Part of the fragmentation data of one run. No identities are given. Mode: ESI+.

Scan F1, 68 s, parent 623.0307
289.9437:18 290.9277:12 331.9549:22 351.9599:14 393.9720:36 413.9772:22 415.9716:15 455.9871:29 475.9930:28 477.9876:33 540.0057:94 541.0091:11 558.0148:35 623.0300:100

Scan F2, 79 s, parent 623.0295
287.9513:12 289.9453:17 311.9491:12 331.9560:23 351.9626:15 393.9720:37 413.9785:23 415.9738:18 455.9887:22 475.9933:30 477.9887:37 540.0065:100 558.0182:35 623.0316:100

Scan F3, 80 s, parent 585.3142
367.1937:7 368.1728:7 385.2017:16 425.1995:13 439.2076:6 467.2054:16 468.2093:7 558.0078:7 567.3044:5 585.3168:100

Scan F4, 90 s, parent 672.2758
213.0673:5 239.0518:3 255.0468:4 257.0612:3 295.0708:5 472.1594:5 554.1793:4 572.2576:9 573.2623:4 648.2532:4 651.2382:4 654.2624:3 670.2851:9 672.2792:100

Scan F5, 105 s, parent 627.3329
285.1055:3 303.1149:3 367.1895:3 368.1774:10 385.2021:14 386.2019:4 439.2156:5 467.2086:12 468.2087:3 550.2846:2 609.3159:7 623.0298:3 624.0322:4 627.3297:100

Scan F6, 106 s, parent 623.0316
287.9514:18 289.9453:17 311.9508:12 331.9565:24 351.9608:17 393.9700:35 413.9763:24 415.9724:15 455.9884:23 475.9930:28 477.9866:40 540.0057:94 558.0153:36 623.0309:100

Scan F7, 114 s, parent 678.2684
247.1121:2 249.1215:3 264.0279:1 303.0472:2 305.0543:3 317.0641:1 319.0364:2 321.0494:5 334.2137:3 336.1850:1 337.0498:3 536.1506:3 676.2531:41 678.2651:100

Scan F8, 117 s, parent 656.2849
281.0597:5 295.0825:7 298.0785:6 310.0986:6 339.0643:6 366.1487:5 396.1382:5 414.1571:14 496.1748:5 654.2645:100 656.2789:81

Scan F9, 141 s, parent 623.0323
269.9406:14 289.9429:17 290.9272:13 331.9543:30 351.9602:17 393.9716:41 413.9745:26 415.9737:16 455.9891:23 475.9918:27 477.9882:40 540.0053:100 558.0151:36 623.0316:100

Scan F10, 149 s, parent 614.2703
226.0422:3 241.0640:4 267.0529:3 297.0577:6 299.0735:4 315.0642:5 356.1423:3 414.1562:10 415.1524:3 496.1613:9 596.2667:3 597.2534:4 612.2728:5 614.2725:100

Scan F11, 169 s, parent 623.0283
287.9493:14 289.9463:15 331.9559:23 351.9639:16 393.9719:39 413.9770:20 415.9721:13 455.9886:25 475.9932:30 477.9871:31 540.0063:85 541.0051:11 558.0140:32 623.0310:100

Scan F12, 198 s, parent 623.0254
269.9378:14 289.9433:14 331.9556:23 351.9633:12 393.9716:35 413.9752:21 415.9743:14 455.9878:22 475.9932:33 477.9865:31 540.0057:92 541.0070:12 558.0162:28 623.0311:100

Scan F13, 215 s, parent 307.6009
135.0299:12 152.0566:58 220.0403:27 221.0476:21 222.0349:76 223.0412:14 224.0317:25 232.0529:12 249.0803:74 251.0774:20 277.0749:100 278.0807:14 279.0705:38 293.0703:12

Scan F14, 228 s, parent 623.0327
287.9486:14 289.9454:18 331.9558:28 351.9616:20 373.9664:12 393.9726:34 413.9780:23 415.9732:13 455.9872:24 475.9945:32 477.9883:40 540.0076:97 558.0154:42 623.0323:100

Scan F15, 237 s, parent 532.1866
167.1195:6 227.1740:6 271.0755:12 272.0865:15 273.0730:19 285.1068:6 300.1220:6 328.1119:49 329.1179:9 397.2749:6 399.1490:57 400.1480:16 445.1506:13 532.1835:100

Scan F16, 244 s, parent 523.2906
263.9940:5 264.9989:8 265.9840:16 281.1469:5 293.0317:27 295.0271:15 321.0247:100 322.0263:8 323.0246:12 337.0104:5 392.0627:31 394.0568:7

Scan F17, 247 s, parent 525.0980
264.9956:11 265.9850:20 267.9807:18 293.0296:19 295.0262:21 321.0246:100 322.0273:17 323.0211:65 337.0184:11 339.0162:11 392.0599:67 393.0630:13 394.0587:69 525.0966:82

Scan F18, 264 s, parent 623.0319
269.9389:15 287.9501:14 289.9434:18 331.9550:24 351.9641:12 393.9701:37 413.9752:21 415.9745:18 455.9866:26 475.9940:34 477.9896:38 540.0047:92 558.0158:33 623.0308:100

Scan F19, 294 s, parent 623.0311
289.9451:19 331.9547:17 348.1110:16 350.1089:16 351.9625:14 393.9753:35 413.9785:21 415.9756:17 455.9904:21 475.9943:29 477.9904:35 540.0065:100 558.0157:31 623.0316:91

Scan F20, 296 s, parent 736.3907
198.1265:25 226.1195:100 231.0997:32 247.1093:28 249.1622:37 370.2615:23 384.2766:27 389.1830:24 541.2748:35 554.7922:34 723.9092:24 725.4205:23 732.9126:52 733.4130:30

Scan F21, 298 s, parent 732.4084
226.1206:100 247.1096:23 249.1618:26 254.2495:33 356.2795:29 384.2756:56 389.1815:22 540.7740:42 541.2733:39 677.3881:24 723.4006:29 723.9030:36 724.4005:26 732.4081:80

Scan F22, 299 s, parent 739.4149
226.1209:100 231.0994:20 247.1094:23 342.2646:20 370.2592:35 389.1816:28 554.7867:36 555.2903:28 725.4157:25 725.9199:24 730.4054:21 730.9080:27 731.4083:21 739.4136:66

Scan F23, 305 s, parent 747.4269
198.1258:21 226.1198:100 247.1114:20 249.1615:27 254.2497:22 356.2810:21 384.2751:43 389.1820:27 554.7897:46 555.2908:27 737.4135:25 737.9161:23 743.9019:29 747.4231:30

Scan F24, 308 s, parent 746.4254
226.1210:100 249.1618:24 254.2495:28 356.2801:23 384.2747:51 389.1818:25 554.7888:72 555.2904:42 696.8895:21 732.4232:27 732.9273:25 737.4168:34 737.9166:32 746.4243:86

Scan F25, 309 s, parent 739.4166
198.1254:23 226.1212:100 247.1096:28 249.1609:31 268.2638:23 389.1818:25 398.2892:44 540.7728:33 541.2722:27 725.4184:26 730.4070:33 730.9092:48 731.4077:30 739.4157:100

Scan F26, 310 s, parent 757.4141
226.1206:12 254.2505:6 356.2814:5 384.2749:6 520.3289:6 557.2649:12 557.7682:8 565.7798:17 566.2803:12 566.7809:5 748.3997:7 748.9071:10 749.4041:7 757.4156:100

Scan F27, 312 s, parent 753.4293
226.1204:35 398.2894:16 543.2509:12 551.7582:11 552.2624:14 554.7876:11 557.2659:12 565.7762:13 741.8952:11 750.4047:86 750.9087:100 751.4086:50 751.9049:24 753.4271:18

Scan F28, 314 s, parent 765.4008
226.1198:11 247.1096:6 398.2880:6 481.2078:5 557.7709:7 565.7817:10 573.7580:6 694.8586:5 743.3839:11 743.8813:9 756.9048:8 761.9047:11 762.4057:11 765.4022:100

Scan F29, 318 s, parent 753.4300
198.1259:29 226.1208:100 249.1613:25 268.2644:24 370.2950:27 389.1818:26 398.2885:48 554.7869:49 555.2884:46 744.4232:29 744.9269:30 750.4014:31 750.9071:29 753.4288:72

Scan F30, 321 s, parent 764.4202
226.1209:10 268.2638:7 370.2951:7 398.2906:7 534.3496:6 557.2658:10 557.7679:8 565.7820:16 566.2816:11 566.7811:5 755.4184:4 755.9171:9 756.4140:7 764.4239:100

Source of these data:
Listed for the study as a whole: Streptomyces cattleya RLe1, Streptomyces mobaraensis RLe3, Streptomyces albospinus RLe7, Streptomyces sp. RLe9
Instrument: micrOTOF-Q II
Preparation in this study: Cultures extracted with MeOH/ACN; LC-MS/MS on micrOTOF-Q II.
Treatment: co-culture with Bacillus subtilis 3610
Extract: MeOH/ACN
Material: culture extract
Project: Endophytic actinobacteria L ericoides interacting with Pathogens Bs3610 and PAO1
Keywords: Lychnophora ericoides, Actinobacteria, Endophytes, Streptomyces, Kitasatospora, Bacillus subtilis 3610
